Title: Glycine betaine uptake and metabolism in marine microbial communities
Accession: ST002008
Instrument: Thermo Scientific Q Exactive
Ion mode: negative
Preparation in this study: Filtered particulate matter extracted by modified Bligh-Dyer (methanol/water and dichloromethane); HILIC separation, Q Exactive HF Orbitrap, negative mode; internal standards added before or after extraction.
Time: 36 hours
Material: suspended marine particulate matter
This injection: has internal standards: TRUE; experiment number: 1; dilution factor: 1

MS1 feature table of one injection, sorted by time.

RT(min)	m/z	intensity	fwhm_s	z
7.67	111.0553	2.7e5	5	-
7.67	123.0553	2.5e5	5	-
7.67	107.0240	2.4e5	10	-
7.67	110.0348	2.3e5	6	-
7.67	147.0666	2.3e5	16	-
7.67	122.0348	2.2e5	16	-
7.67	114.0185	1.7e5	15	-
7.67	99.0188	1.5e5	9	-
7.68	215.1284	8.7e4	8	-
7.71	60.9566	2.9e5	50	-
7.71	284.7332	1.8e5	18	-
7.73	103.9979	9.8e4	12	-
7.74	266.7345	3.5e5	12	-
7.74	390.8218	2.3e5	19	-
7.76	392.8196	3.3e5	26	-
7.76	117.0182	1.4e5	7	-
7.78	162.8401	3.6e5	17	-
7.78	260.7408	2.6e5	14	-
7.78	224.7625	2.5e5	36	-
7.78	302.6825	2.1e5	26	-
7.78	298.6863	1.9e5	19	-
7.78	218.8958	1.8e5	18	-
7.78	141.0006	1.2e5	28	-
7.79	304.6804	3.1e5	29	-
7.79	368.6475	3.1e5	13	-
7.79	80.9097	3.1e5	12	-
7.79	78.9119	2.7e5	15	-
7.79	228.0021	2.1e5	27	-
7.79	60.9781	1.9e5	23	-
7.79	300.6841	1.4e5	23	-
7.79	176.8490	1.3e5	26	-
7.81	306.6783	2.3e5	25	-
7.81	364.6487	2.2e5	23	-
7.81	296.6886	1.5e5	17	-
7.82	160.8421	6.1e5	17	-
7.82	366.6480	3.2e5	16	-
7.82	219.8975	2.0e5	18	-
7.82	367.6480	1.9e5	19	-
7.84	299.6852	3.7e5	53	-
7.84	61.0273	2.8e5	20	-
7.84	284.1337	2.3e5	18	-
7.84	223.8935	2.2e5	10	-
7.84	370.6470	2.2e5	19	-
7.84	365.6497	2.0e5	10	-
7.84	208.0611	1.6e5	20	-
7.85	158.8442	4.1e5	16	-
7.85	167.8507	3.5e5	50	-
7.85	130.0863	1.5e5	19	-
7.87	221.8955	3.6e5	16	-
7.87	78.9235	3.0e5	17	-
7.87	307.6775	2.1e5	31	-
7.87	220.7666	1.7e5	41	-
7.87	115.0390	1.5e5	10	-
7.87	362.6508	1.0e5	12	-
7.88	222.7645	3.3e5	47	-
7.88	80.0105	1.2e5	16	-
7.90	80.9216	3.2e5	14	-
7.90	171.8469	1.7e5	47	-
7.91	340.8473	4.8e5	14	-
7.91	283.9359	2.8e5	16	-
7.91	171.0666	2.2e5	7	-
7.91	214.0805	2.0e5	34	-
7.91	157.0511	1.9e5	6	-
7.91	285.9338	1.9e5	14	-
7.91	150.0663	1.6e5	9	-
7.91	134.0350	1.3e5	7	-
7.93	338.8494	3.1e5	8	-
7.93	181.8415	2.6e5	27	-
7.93	112.9981	1.1e5	18	-
7.94	202.0112	3.9e5	15	-
7.94	179.8435	2.7e5	26	-
7.94	258.9231	1.9e5	10	-
7.94	118.0399	1.5e5	6	-
7.94	281.9379	1.5e5	12	-
7.96	169.8488	4.7e5	57	-
7.96	342.8453	2.8e5	12	-
7.96	260.9213	1.7e5	10	-
7.97	303.8867	2.1e5	24	-
7.99	204.0092	3.9e5	13	-
7.99	178.0715	1.4e5	14	-
8.00	102.0549	1.1e5	5	-
8.02	61.0270	3.2e5	27	-
8.03	139.0155	2.7e5	15	-
8.03	116.0705	1.1e5	11	-
8.05	301.8886	2.0e5	13	-
8.05	146.0238	1.8e5	37	-
8.08	107.0432	2.2e5	9	-
8.08	118.0399	2.0e5	4	-
8.08	94.9126	1.7e5	20	-
8.08	131.0353	1.7e5	5	-
8.09	60.9734	1.9e5	8	-
8.09	228.0014	1.1e5	7	-
8.14	61.0024	4.7e5	9	-
8.14	178.8474	1.1e5	7	-
8.15	267.0738	2.3e5	13	-
8.15	63.9994	1.7e5	27	-
8.17	249.9702	5.1e5	5	-
8.17	136.0506	4.4e5	4	-
8.17	60.9566	3.4e5	37	-
8.17	100.9844	2.9e5	13	-
8.17	301.8889	2.7e5	7	-
8.17	171.0667	2.7e5	21	-
8.17	159.0666	2.4e5	11	-
8.17	164.0345	1.9e5	71	-
8.17	293.1760	1.7e5	56	-
8.17	173.0823	1.4e5	13	-
8.17	129.0376	1.1e5	18	-
8.17	96.9686	1.1e5	6	-
8.17	141.0005	9.5e4	11	-
8.19	91.0290	4.8e5	9	-
8.19	171.1383	1.4e5	17	-
8.19	138.0663	1.3e5	7	-
8.20	92.0242	3.3e5	9	-
8.22	61.0169	2.4e5	29	-
8.22	110.0348	1.4e5	13	-
8.23	60.9668	2.8e5	6	-
8.25	65.0133	3.4e5	6	-
8.26	239.1400	9.8e4	7	-
8.31	227.9974	2.3e5	35	-
8.31	130.0400	2.2e5	16	-
8.31	186.0779	1.9e5	26	-
8.31	308.6763	1.2e5	11	-
8.34	120.0556	2.3e5	9	-
8.34	60.9667	2.2e5	14	-
8.34	111.0552	1.3e5	17	-
8.36	61.0358	3.5e5	56	-
8.37	165.8937	2.3e5	12	-
8.37	114.0186	1.1e5	6	-
8.42	339.9043	2.9e5	19	-
8.42	226.0541	2.5e5	115	-
8.44	163.8956	1.9e5	7	-
8.44	80.0105	1.9e5	24	-
8.45	215.1284	1.3e5	6	-
8.45	95.9790	1.1e5	6	-
8.47	132.9833	1.2e5	19	-
8.48	76.9688	1.5e5	49	-
8.50	68.0130	2.6e5	40	-
8.50	228.9316	1.4e5	11	-
8.50	102.0549	1.1e5	18	-
8.52	140.9646	2.0e5	16	-
8.52	122.9664	1.2e5	18	-
8.53	61.0270	3.2e5	30	-
8.53	156.9967	8.0e4	7	-
8.55	74.9926	5.5e5	62	-
8.55	136.0394	1.7e5	14	-
8.55	213.0728	1.5e5	9	-
8.55	246.9299	1.3e5	19	-
8.55	112.9981	1.1e5	19	-
8.56	90.9702	4.0e5	43	-
8.56	162.9592	1.8e5	5	-
8.56	146.0238	1.3e5	15	-
8.58	61.0268	3.0e5	17	-
8.59	171.1382	1.6e5	16	-
8.59	61.0083	1.4e5	16	-
8.59	188.9387	1.2e5	15	-
8.59	188.0924	9.2e4	7	-
8.61	180.9574	2.7e5	17	-
8.61	60.9668	2.7e5	9	-
8.61	103.9978	1.6e5	25	-
8.63	138.8742	1.5e5	7	-
8.63	95.0238	1.4e5	32	-
8.63	76.9902	1.3e5	13	-
8.64	123.9010	3.2e5	20	-
8.64	92.0494	1.2e5	30	-
8.66	346.8721	2.1e5	11	-
8.66	213.7834	1.6e5	6	-
8.66	348.8697	1.4e5	13	-
8.66	141.0005	1.0e5	7	-
8.67	136.8765	1.6e5	9	-
8.67	125.8989	1.2e5	16	-
8.71	63.9994	1.4e5	30	-
8.72	122.0348	1.8e5	8	-
8.72	119.9459	1.8e5	11	-
8.72	60.9785	1.7e5	15	-
8.74	150.0412	3.1e5	13	-
8.74	114.0185	1.4e5	20	-
8.74	146.0237	1.2e5	8	-
8.75	148.0507	2.8e5	18	-
8.75	159.0667	2.8e5	10	-
8.77	168.8354	1.9e5	25	-
8.77	171.1383	1.7e5	16	-
8.79	60.8697	6.0e5	12	-
8.79	171.8307	4.6e5	16	-
8.79	157.0510	3.9e5	5	-
8.79	120.0556	3.6e5	11	-
8.79	134.0349	3.5e5	8	-
8.79	186.0779	3.5e5	6	-
8.79	92.0242	3.5e5	11	-
8.79	131.0353	3.4e5	12	-
8.79	135.8937	3.4e5	28	-
8.79	150.0663	3.1e5	10	-
8.79	163.0616	2.8e5	8	-
8.79	133.0509	2.3e5	6	-
8.79	81.0446	2.2e5	49	-
8.79	124.0505	2.0e5	11	-
8.79	111.0552	1.8e5	16	-
8.79	304.9336	1.8e5	8	-
8.79	162.0664	1.8e5	8	-
8.79	175.0618	1.7e5	9	-
8.79	138.0662	1.4e5	20	-
8.79	189.0774	1.4e5	6	-
8.79	136.0120	1.0e5	13	-
8.80	171.0668	3.0e5	12	-
8.80	130.0400	2.2e5	13	-
8.82	170.8325	2.7e5	18	-
8.82	172.8296	1.7e5	10	-
8.82	342.8951	1.0e5	10	-
8.82	212.9601	7.2e4	10	-
8.83	151.0252	5.1e5	23	-
8.83	182.9294	2.2e5	12	-
8.83	293.1760	1.7e5	8	-
8.83	178.8581	1.5e5	24	-
8.83	177.8592	1.3e5	24	-
8.83	134.8965	1.2e5	12	-
8.83	176.8582	1.1e5	37	-
8.83	117.0182	8.4e4	8	-
8.85	150.8857	1.7e5	34	-
8.85	256.0594	1.5e5	15	-
8.85	306.9308	1.5e5	19	-
8.85	184.9265	8.5e4	10	-
8.86	173.8280	1.2e5	12	-
8.86	158.9081	1.2e5	20	-
8.88	61.0165	2.0e5	6	-
8.88	227.9980	2.0e5	36	-
8.89	162.8416	2.0e5	20	-
8.89	208.9342	1.7e5	17	-
8.91	257.9391	2.0e5	14	-
8.91	286.9121	8.6e4	6	-
8.91	129.0911	7.7e4	6	-
8.91	111.9258	6.6e4	8	-
8.92	61.0271	2.5e5	46	-
8.92	166.8346	9.9e4	23	-
8.92	146.0237	8.3e4	9	-
8.94	156.0424	1.6e5	12	-
8.94	208.0611	1.0e5	29	-
8.96	159.9046	2.3e5	18	-
8.96	159.0667	1.7e5	7	-
8.96	137.8908	1.1e5	10	-
8.96	248.9246	1.0e5	22	-
8.96	182.8609	9.6e4	39	-
8.97	125.0345	1.1e5	5	-
8.97	182.8560	8.5e4	20	-
8.97	138.0187	8.5e4	15	-
8.99	212.9477	3.3e5	19	-
8.99	246.8065	1.0e5	8	-
8.99	266.8038	8.6e4	22	-
8.99	138.8592	7.9e4	7	-
8.99	128.0342	7.7e4	7	-
8.99	186.8500	7.5e4	13	-
9.00	152.8828	1.9e5	27	-
9.02	133.0509	2.2e5	8	-
9.02	268.8011	1.7e5	27	-
9.02	60.9789	1.6e5	20	-
9.02	147.0667	1.6e5	9	-
9.02	61.0054	1.5e5	23	-
9.02	132.8991	1.3e5	28	-
9.02	189.0772	1.1e5	13	-
9.02	204.8249	9.8e4	29	-
9.04	136.8620	3.4e5	67	-
9.04	156.9111	1.4e5	25	-
9.04	250.9217	1.4e5	11	-
9.04	188.8472	1.3e5	16	-
9.04	270.7981	1.2e5	25	-
9.04	346.8911	1.1e5	15	-
9.04	129.0911	8.2e4	6	-
9.05	214.9447	1.7e5	22	-
9.05	190.8444	8.5e4	13	-
9.07	61.0018	4.8e5	6	-
9.07	201.1127	1.6e5	10	-
9.07	179.8594	9.7e4	9	-
9.08	264.7810	1.1e5	12	-
9.08	284.2679	8.5e4	28	-
9.10	60.8696	4.4e5	8	-
9.10	61.0359	2.5e5	8	-
9.10	115.0389	8.3e4	35	-
9.10	154.8799	7.7e4	14	-
9.10	208.9021	7.1e4	5	-
9.11	96.9209	2.7e5	66	-
9.13	202.8278	8.3e4	21	-
9.15	81.0446	1.1e5	25	-
9.15	262.7840	1.1e5	28	-
9.16	60.9732	1.1e5	5	-
9.16	146.0237	8.1e4	23	-
9.18	196.0642	8.9e4	45	-
9.19	110.0348	1.4e5	16	-
9.19	125.0345	6.4e4	8	-
9.19	152.0015	5.9e4	8	-
9.21	288.8772	1.2e5	28	-
9.26	65.0133	2.5e5	5	-
9.26	99.0187	8.7e4	7	-
9.26	137.0346	8.0e4	14	-
9.27	85.0283	1.2e5	24	-
9.27	92.0494	7.0e4	6	-
9.29	256.0941	1.4e5	10	-
9.29	346.8717	9.6e4	9	-
9.29	137.9395	7.9e4	35	-
9.29	129.0547	4.4e4	7	-
9.30	61.0359	1.8e5	7	-
9.32	256.0595	4.3e4	5	-
9.35	152.9949	4.5e5	11	-
9.37	60.8696	3.7e5	7	-
9.37	173.0815	1.9e5	15	-
9.38	131.0353	3.2e5	7	-
9.38	157.0511	2.2e5	11	-
9.38	148.0506	1.8e5	12	-
9.38	147.0666	1.2e5	13	-
9.38	95.0239	1.0e5	25	-
9.38	144.0557	9.0e4	6	-
9.38	116.0243	8.3e4	11	-
9.38	60.9732	8.0e4	10	-
9.38	162.0665	7.3e4	13	-
9.38	97.0395	4.6e4	5	-
9.40	61.0168	1.4e5	17	-
9.40	138.0662	8.0e4	20	-
9.40	129.0911	7.2e4	16	-
9.40	199.1698	6.0e4	6	-
9.40	96.0079	5.8e4	18	-
9.40	149.0455	5.2e4	10	-
9.41	60.9795	2.4e5	5	-
9.41	60.9666	1.1e5	24	-
9.43	92.0242	3.1e5	13	-
9.43	286.8801	1.4e5	50	-
9.43	122.0349	1.3e5	9	-
9.43	248.0533	1.2e5	58	-
9.43	123.0553	8.8e4	11	-
9.43	318.0611	8.2e4	13	-
9.43	177.0774	6.4e4	9	-
9.43	108.0191	6.2e4	10	-
9.43	133.0590	6.0e4	8	-
9.44	226.8683	5.5e4	22	-
9.44	138.8591	4.3e4	11	-
9.46	162.8415	5.5e5	4	-
9.46	164.8386	4.5e5	4	-
9.46	66.0085	3.0e5	8	-
9.46	180.8589	2.3e5	56	-
9.46	166.8347	2.2e5	6	-
9.46	61.0359	1.3e5	11	-
9.46	182.8561	6.6e4	28	-
9.47	61.0108	8.0e4	11	-
9.47	124.1208	7.4e4	14	-
9.47	346.8718	5.7e4	17	-
9.47	228.0696	5.2e4	7	-
9.49	282.0845	7.6e4	18	-
9.51	412.1475	5.5e4	7	-
9.52	246.0571	2.5e5	60	-
9.52	127.0754	1.5e5	12	-
9.52	217.1078	8.5e4	12	-
9.52	102.0548	3.9e4	14	-
9.54	188.0923	1.0e5	21	-
9.54	182.0928	5.0e4	9	-
9.54	228.8655	4.6e4	17	-
9.55	156.9111	4.1e4	6	-
9.57	171.0657	4.0e5	12	-
9.57	60.9788	6.5e4	15	-
9.57	61.9829	4.6e4	7	-
9.58	177.0399	8.7e4	9	-
9.58	114.0549	7.7e4	10	-
9.58	99.9690	6.4e4	19	-
9.58	61.0100	5.2e4	7	-
9.58	119.0240	3.6e4	8	-
9.60	107.0351	6.2e5	8	-
9.60	145.0510	4.0e5	7	-
9.60	130.0399	2.4e5	6	-
9.60	131.0352	2.2e5	8	-
9.60	92.0242	2.2e5	8	-
9.60	186.0779	1.8e5	5	-
9.60	134.0349	1.7e5	7	-
9.60	159.0666	1.5e5	6	-
9.60	175.0618	1.2e5	7	-
9.60	65.9972	1.0e5	17	-
9.60	90.0085	1.0e5	10	-
9.60	213.0888	9.7e4	7	-
9.60	98.9728	9.2e4	48	-
9.60	93.0082	8.7e4	12	-
9.60	162.0664	8.3e4	8	-
9.60	210.0782	8.3e4	9	-
9.60	172.0621	8.0e4	9	-
9.60	116.0243	7.1e4	7	-
9.60	172.0275	6.9e4	5	-
9.60	111.0552	6.0e4	4	-
9.60	184.0621	6.0e4	5	-
9.60	146.0714	5.8e4	11	-
9.60	183.0667	5.2e4	6	-
9.60	121.0396	5.2e4	6	-
9.60	138.0662	4.6e4	6	-
9.60	193.0502	3.8e4	10	-
9.61	161.0458	6.2e4	7	-
9.61	216.0888	5.1e4	7	-
9.61	190.0727	4.1e4	5	-
9.61	201.0774	3.3e4	9	-
9.63	202.0730	6.1e4	8	-
9.63	185.0824	5.2e4	8	-
9.63	130.9242	4.8e4	11	-
9.63	133.0397	4.1e4	11	-
9.63	105.0181	3.9e4	6	-
9.65	246.9823	3.8e4	7	-
9.66	195.9756	2.1e5	17	-
9.66	168.0328	6.6e4	6	-
9.66	179.0342	5.4e4	11	-
9.66	123.9482	4.2e4	14	-
